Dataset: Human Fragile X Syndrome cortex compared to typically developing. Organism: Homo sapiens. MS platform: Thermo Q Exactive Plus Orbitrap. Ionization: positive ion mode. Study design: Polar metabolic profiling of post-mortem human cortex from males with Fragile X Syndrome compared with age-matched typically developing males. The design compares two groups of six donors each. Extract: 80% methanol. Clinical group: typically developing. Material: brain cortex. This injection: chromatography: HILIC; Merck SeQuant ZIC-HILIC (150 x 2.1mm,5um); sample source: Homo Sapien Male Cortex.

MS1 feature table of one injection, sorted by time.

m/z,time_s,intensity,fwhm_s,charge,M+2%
160.076,356,1.5e5,20,-,-
117.058,356,1.4e5,17,-,-
115.021,356,1.2e5,16,-,-
285.119,356,1.1e5,21,-,-
368.201,356,8.7e4,23,-,-
133.061,356,7.0e4,16,-,-
206.095,358,2.1e5,17,-,-
239.102,358,1.4e5,13,-,-
237.164,358,1.2e5,40,-,-
131.118,358,1.2e5,57,-,-
273.090,359,5.7e5,23,-,-
170.060,359,5.2e5,20,-,-
169.061,359,3.2e5,19,-,-
194.085,359,2.4e5,121,-,-
130.065,359,2.4e5,19,-,-
143.073,359,2.2e5,19,-,-
157.134,359,1.7e5,101,-,-
115.054,359,1.2e5,10,-,-
343.234,359,9.3e4,21,-,-
227.079,361,8.2e5,14,1,-
258.108,361,4.0e5,34,1,-
367.197,361,3.1e5,37,-,-
249.061,361,1.6e5,14,-,-
556.345,361,1.1e5,19,-,-
386.258,361,1.0e5,9,-,-
100.051,362,6.1e5,6,-,-
233.059,362,3.5e5,22,-,-
188.063,362,3.1e5,13,-,-
243.053,362,2.2e5,14,-,-
332.181,362,1.0e5,19,-,-
129.066,362,1.0e5,32,-,-
115.087,362,9.9e4,22,-,-
157.097,362,8.3e4,13,-,-
193.133,362,7.9e4,29,-,-
133.084,362,7.8e4,10,-,-
286.114,362,7.6e4,23,-,-
189.087,363,7.7e5,20,-,-
215.048,363,5.6e5,20,-,-
322.187,363,2.6e5,24,-,-
183.074,363,2.5e5,16,-,-
172.060,363,1.6e5,23,-,-
345.176,363,1.6e5,30,-,-
187.071,363,1.4e5,19,-,-
128.071,363,1.3e5,43,-,-
238.012,363,1.1e5,14,-,-
130.032,365,7.5e5,22,-,-
104.107,365,4.6e5,7,-,-
273.051,365,4.6e5,17,-,-
327.166,365,4.2e5,42,-,-
385.255,365,3.7e5,30,-,-
270.073,365,1.8e5,20,-,-
266.102,365,1.7e5,23,-,-
192.050,365,1.4e5,22,-,-
211.069,365,1.3e5,19,-,-
162.022,365,1.2e5,32,-,-
156.065,365,9.6e4,16,-,-
373.321,365,9.0e4,42,-,-
114.128,365,8.9e4,27,-,-
174.112,365,7.2e4,10,-,-
303.166,365,5.9e4,10,-,-
215.154,366,7.1e5,16,1,-
185.111,366,5.5e5,19,-,-
294.181,366,3.5e5,29,-,-
129.102,366,2.7e5,115,-,-
178.086,366,1.6e5,23,-,-
371.192,366,1.2e5,47,-,-
116.107,366,1.2e5,32,-,-
367.143,366,1.1e5,26,-,-
172.112,366,1.1e5,19,-,-
426.186,366,1.1e5,16,-,-
197.090,366,9.1e4,10,-,-
472.288,366,8.5e4,20,-,-
260.647,366,8.3e4,16,-,-
120.102,366,7.9e4,10,-,-
75.027,366,7.4e4,19,-,-
454.302,366,7.2e4,14,-,-
190.107,368,3.0e5,60,-,-
307.165,368,2.2e5,17,-,-
131.162,368,1.3e5,60,-,-
458.297,368,9.2e4,40,-,-
230.158,368,8.8e4,23,-,-
704.058,368,8.5e4,14,-,-
210.196,369,4.3e5,170,-,-
276.196,369,2.8e5,55,-,-
357.249,369,2.8e5,29,-,-
182.165,369,2.4e5,180,-,-
139.058,369,2.3e5,22,-,-
267.155,369,1.7e5,20,-,-
911.422,369,8.6e4,13,-,-
148.023,369,6.4e4,16,-,-
119.016,371,6.3e5,16,-,-
186.113,371,4.8e5,20,-,-
179.049,371,3.9e5,24,-,-
100.022,371,2.8e5,37,-,-
96.045,371,2.6e5,30,-,-
291.047,371,2.5e5,27,-,-
199.063,371,2.0e5,20,-,-
114.055,371,2.0e5,23,-,-
162.112,371,1.3e5,24,-,-
148.043,371,1.2e5,49,-,-
